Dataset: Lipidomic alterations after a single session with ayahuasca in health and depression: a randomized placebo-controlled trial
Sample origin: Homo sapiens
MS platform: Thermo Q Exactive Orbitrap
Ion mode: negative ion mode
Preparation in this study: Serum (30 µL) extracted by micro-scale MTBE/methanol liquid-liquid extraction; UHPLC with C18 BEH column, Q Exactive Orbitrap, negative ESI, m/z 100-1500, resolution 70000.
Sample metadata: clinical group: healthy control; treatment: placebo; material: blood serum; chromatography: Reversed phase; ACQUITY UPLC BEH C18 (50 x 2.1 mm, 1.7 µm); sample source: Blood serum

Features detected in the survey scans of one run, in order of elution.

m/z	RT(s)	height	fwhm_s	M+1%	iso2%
257.103	46	1.9e5	4	-	-
386.715	46	1.9e5	4	-	-
236.856	46	1.9e5	3	-	-
222.938	46	1.9e5	3	-	-
144.045	46	1.9e5	9	-	-
330.753	46	1.8e5	3	-	-
159.030	46	1.8e5	3	-	-
204.994	46	1.8e5	3	-	-
175.025	46	1.8e5	4	-	-
500.636	46	1.8e5	4	-	-
289.129	46	1.7e5	4	-	-
285.207	46	1.7e5	5	-	-
261.098	46	1.7e5	3	-	-
345.155	46	1.6e5	4	-	-
177.040	46	1.6e5	4	-	-
229.072	46	1.5e5	4	-	-
287.114	46	1.5e5	4	-	-
253.144	46	1.5e5	6	-	-
357.008	46	1.5e5	4	-	-
243.160	46	1.5e5	6	-	-
199.011	46	1.4e5	3	-	-
301.129	46	1.4e5	6	-	-
275.114	46	1.4e5	4	-	-
241.144	46	1.3e5	18	-	-
186.114	46	1.3e5	14	-	-
313.129	46	1.2e5	4	-	-
219.051	46	1.2e5	4	-	-
112.999	46	1.2e5	3	-	-
205.072	46	1.1e5	4	-	-
329.152	46	1.1e5	4	-	-
199.061	46	1.1e5	5	-	-
112.002	46	1.1e5	122	-	-
126.987	46	1.1e5	4	-	-
503.030	46	1.0e5	5	-	-
283.155	46	1.0e5	5	-	-
225.113	46	1.0e5	7	-	-
217.017	46	1.0e5	4	-	-
388.712	46	9.3e4	3	-	-
283.192	46	9.1e4	23	-	-
215.092	47	3.8e5	5	-	-
229.054	47	3.8e5	3	-	-
258.916	47	3.0e5	4	-	-
220.941	47	2.6e5	3	-	-
273.135	47	2.6e5	4	-	-
259.119	47	2.5e5	4	-	-
175.061	47	2.5e5	6	-	-
207.012	47	1.9e5	5	-	-
560.591	47	1.9e5	4	-	-
229.108	47	1.9e5	5	-	-
212.839	47	1.8e5	4	-	-
442.677	47	1.7e5	4	-	-
203.093	47	1.7e5	4	-	-
229.144	47	1.6e5	5	-	-
315.145	47	1.5e5	7	-	-
257.176	47	1.3e5	7	-	-
181.051	47	1.3e5	3	-	-
446.671	47	1.2e5	4	-	-
255.124	47	1.2e5	12	-	-
227.092	47	1.2e5	7	-	-
562.997	47	1.1e5	4	-	-
504.629	47	1.0e5	4	-	-
329.160	47	9.3e4	35	-	-
274.962	47	9.3e4	4	-	-
327.145	47	9.1e4	6	-	-
261.062	47	8.3e4	4	-	-
287.150	47	8.0e4	12	-	-
341.196	47	7.7e4	14	-	-
375.166	47	7.6e4	7	-	-
312.920	47	7.5e4	10	-	-
343.176	47	7.3e4	11	-	-
171.066	48	3.7e5	4	-	-
182.032	48	3.6e5	5	-	-
335.049	48	2.2e5	3	-	-
230.916	48	1.8e5	9	-	-
198.976	48	1.8e5	6	-	-
362.982	48	1.2e5	4	-	-
176.901	48	1.1e5	4	-	-
357.192	48	9.8e4	36	-	-
380.033	48	4.7e5	8	-	-
311.902	48	4.7e5	3	-	-
267.124	48	4.5e5	4	18	-
270.899	48	4.1e5	7	-	-
430.835	48	3.8e5	2	-	-
330.956	48	3.8e5	4	-	-
312.899	48	2.9e5	2	-	-
393.904	48	2.6e5	2	-	-
295.920	48	1.8e5	2	-	-
178.095	48	1.3e5	4	-	-
116.929	48	1.3e5	3	-	-
319.034	48	1.1e5	38	-	-
390.843	48	1.0e5	4	-	-
137.036	49	4.1e5	4	-	-
141.011	49	4.0e5	5	-	-
213.013	49	2.9e5	3	-	-
140.913	49	2.0e5	10	-	-
372.886	49	1.3e5	3	-	-
103.040	49	1.3e5	7	-	-
350.850	49	1.2e5	4	-	-
142.910	49	1.1e5	15	-	-
141.061	51	2.2e5	12	-	-
